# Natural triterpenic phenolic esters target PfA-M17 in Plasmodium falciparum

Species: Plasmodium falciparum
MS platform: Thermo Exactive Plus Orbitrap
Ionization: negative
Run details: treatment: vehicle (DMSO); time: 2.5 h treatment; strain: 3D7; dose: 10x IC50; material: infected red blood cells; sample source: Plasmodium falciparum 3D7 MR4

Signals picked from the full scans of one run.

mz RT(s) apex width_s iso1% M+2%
174.085 900 6.1e6 4 - -
481.977 900 4.2e7 6 10 3
465.983 900 6.6e6 6 9 2
174.957 902 3.7e7 13 - -
288.182 902 1.7e7 6 16 1
232.155 902 5.1e6 9 - -
159.103 904 1.5e7 6 - -
175.097 906 9.9e6 6 9 1
440.916 906 1.5e7 7 5 3
264.952 907 4.3e8 3 4 2
530.911 907 4.6e7 4 8 4
166.975 908 9.8e6 6 3 1
732.121 909 1.6e7 5 21 6
187.097 909 7.4e6 6 10 -
145.087 911 5.6e6 22 - -
156.103 914 5.8e6 17 9 -
388.945 915 5.1e6 5 6 2
143.071 916 1.4e7 6 8 1
521.983 916 1.2e7 6 11 3
482.961 917 1.4e8 5 10 3
402.995 917 2.3e7 5 11 2
170.082 917 1.7e7 6 9 1
240.977 917 9.5e6 5 3 -
173.082 918 8.3e6 17 - -
252.491 918 7.0e6 2 - -
252.491 920 1.6e7 6 3 -
426.022 921 2.7e7 6 11 2
505.988 921 2.5e8 7 13 3
480.982 925 1.2e7 6 11 3
246.171 928 3.5e7 4 - -
489.994 928 6.7e6 7 10 2
157.087 929 2.9e7 5 9 1
154.124 929 9.3e6 5 10 -
404.266 930 6.3e6 7 22 2
306.192 930 6.1e6 7 14 -
286.239 945 1.4e7 8 18 1
319.213 971 5.9e6 6 18 1
274.166 978 5.3e6 10 15 1
286.239 981 6.4e6 8 17 1
406.281 986 8.7e6 8 22 3
634.321 986 6.3e6 9 33 6
420.261 986 5.6e6 6 24 3
359.256 990 7.3e6 12 20 2
287.198 990 6.1e6 9 15 -
445.700 994 6.5e6 7 47 -
359.292 1001 5.4e6 8 22 2
300.254 1005 4.8e7 4 - -
286.239 1015 1.4e7 8 17 1
300.254 1018 7.5e7 8 19 1
264.197 1020 6.0e6 8 17 1
317.244 1022 2.3e7 7 18 1
429.370 1025 7.2e6 11 26 4
270.244 1025 2.4e7 13 17 1
288.182 1026 5.0e7 8 16 1
499.412 1026 5.7e6 7 32 5
284.223 1030 3.6e7 4 17 1
272.187 1035 9.9e6 7 15 1
353.049 1040 2.2e7 6 21 4
261.134 1046 7.9e6 5 14 1
275.026 1049 1.1e7 5 10 36
254.140 1049 8.3e6 6 14 1
270.244 1052 2.8e7 3 18 1
274.203 1053 5.4e6 7 15 -
288.182 1054 5.5e7 7 16 1
301.258 1058 7.9e6 3 9 -
300.254 1060 5.0e7 5 - -
272.187 1065 2.5e7 6 15 1
471.308 1066 1.0e7 6 27 4
439.318 1066 1.0e7 5 27 3
272.151 1066 6.4e6 2 - -
340.213 1066 1.5e7 3 20 2
507.344 1067 1.2e7 6 30 5
453.298 1067 1.2e8 4 26 4
499.303 1068 6.5e7 5 27 5
455.313 1068 1.7e7 6 25 4
272.151 1068 1.3e7 6 15 -
298.203 1073 2.2e7 6 17 1
300.254 1076 6.9e7 6 19 1
292.176 1077 8.3e6 9 14 -
511.412 1077 5.7e6 6 33 -
517.422 1077 5.4e6 6 31 5
346.277 1077 3.7e7 7 18 2
345.281 1077 8.8e6 8 2 77
284.259 1078 3.7e8 6 19 1
569.526 1078 3.2e7 4 38 7
541.422 1079 1.3e7 5 33 5
266.176 1079 5.4e6 6 15 -
527.407 1079 5.0e6 7 31 5
316.176 1079 2.6e7 6 16 1
485.287 1079 5.2e6 5 26 4
428.313 1082 5.4e6 6 23 3
317.208 1083 5.4e6 6 16 -
312.182 1083 5.0e6 6 20 -
356.244 1084 5.7e6 5 20 -
513.427 1084 2.6e7 5 31 5
300.218 1084 1.5e7 6 16 1
358.260 1085 1.2e7 6 20 2
471.344 1085 7.4e6 3 29 4
316.213 1085 5.4e6 5 16 -
288.181 1085 1.1e8 5 16 1
340.213 1086 1.6e7 6 19 1
455.313 1087 2.9e7 9 29 4
469.328 1087 1.3e7 4 29 4
450.298 1087 8.2e6 4 26 3
507.344 1088 6.2e6 4 29 5
272.151 1089 9.8e6 5 14 -
453.298 1089 2.5e8 5 27 4
258.171 1089 8.3e6 6 14 -
258.135 1090 1.3e7 5 13 -
264.197 1090 8.6e6 6 17 -
467.313 1090 5.3e6 5 26 4
284.260 1091 1.7e8 6 - -
511.412 1091 5.3e6 6 29 5
270.208 1094 5.5e6 7 16 -
296.187 1095 2.2e7 6 17 1
274.202 1097 1.2e7 6 15 -
302.197 1097 1.0e7 8 - -
441.334 1098 5.2e6 5 26 4
304.177 1099 5.2e6 6 15 -
495.418 1099 1.1e7 5 32 5
270.171 1100 1.7e8 6 16 1
300.254 1100 1.2e7 8 19 -
367.297 1100 7.3e6 7 22 -
298.166 1101 5.9e6 4 16 -
301.177 1102 8.3e6 5 15 -
282.171 1104 7.7e6 11 16 -
298.202 1106 1.2e8 3 18 1
467.313 1106 5.2e6 5 24 3
453.298 1107 1.6e7 5 26 4
597.413 1107 1.1e7 4 34 7
525.355 1107 8.1e6 5 30 5
268.192 1108 6.0e6 8 19 -
286.166 1109 1.5e7 6 15 -
258.171 1109 8.8e6 6 15 -
268.156 1109 7.0e6 5 15 -
298.275 1110 5.4e6 6 19 -
343.260 1113 9.7e6 5 20 -
356.208 1113 6.0e6 5 18 -
256.156 1114 7.4e6 11 14 -
282.208 1115 5.4e7 5 17 1
342.229 1115 4.5e7 6 21 2
509.360 1115 2.1e7 6 31 4
284.223 1116 1.5e7 9 17 -
424.307 1116 8.6e6 4 27 4
280.192 1117 2.9e7 6 17 2
372.276 1120 2.5e7 6 22 2
329.245 1120 6.4e6 6 18 -
342.302 1121 1.5e7 4 21 3
284.187 1121 5.1e6 9 17 -
272.187 1122 3.2e7 6 16 1
254.176 1122 9.4e6 8 16 -
328.286 1122 5.4e6 4 21 -
300.218 1122 1.1e7 6 17 -
473.324 1122 7.7e6 5 25 4
312.182 1122 6.3e6 6 19 -
306.192 1124 6.1e7 6 16 1
487.339 1125 1.6e7 4 27 4
481.329 1125 5.5e6 3 26 -
543.366 1126 7.3e6 6 31 6
537.355 1126 5.8e6 4 28 -
296.187 1127 1.2e8 5 18 1
399.323 1127 1.8e7 8 25 3
338.198 1127 1.5e7 5 19 -
278.176 1127 1.1e7 5 17 -
593.381 1127 5.5e6 4 39 -
343.260 1131 1.0e7 6 20 -
300.182 1132 7.4e6 10 15 -
298.275 1132 1.2e7 5 19 -
425.339 1133 6.0e6 4 25 -
370.260 1134 7.0e6 6 22 -
352.250 1134 6.0e6 5 20 -
388.271 1134 5.3e6 6 23 -
442.318 1134 7.2e6 4 26 -
298.166 1134 5.1e6 12 14 -
300.218 1135 1.1e7 6 18 -
397.307 1135 1.1e7 5 24 -
360.240 1135 5.9e6 7 20 -
458.313 1135 1.3e7 4 26 4
316.213 1136 2.5e7 6 18 -
342.302 1136 5.8e6 6 22 -
376.234 1136 9.2e6 5 20 -
327.229 1136 6.0e6 5 17 -
410.292 1137 7.0e6 5 24 -
315.229 1138 1.5e7 18 17 -
284.223 1138 1.2e7 6 17 -
268.192 1138 9.3e6 6 16 -
385.271 1138 6.4e6 7 22 -
328.213 1139 2.0e7 6 19 1
326.198 1139 1.2e7 6 19 2
302.198 1139 1.2e7 5 16 -
282.208 1140 1.2e7 12 - -
359.256 1140 1.2e7 6 19 -
485.360 1143 8.4e6 4 28 4
341.245 1143 6.4e6 6 21 -
310.203 1144 1.2e8 6 18 1
553.387 1144 1.5e7 4 32 5
621.412 1144 8.3e6 3 37 7
372.220 1144 6.0e6 5 19 -
312.291 1145 2.8e7 5 21 2
344.244 1148 5.1e6 8 19 -
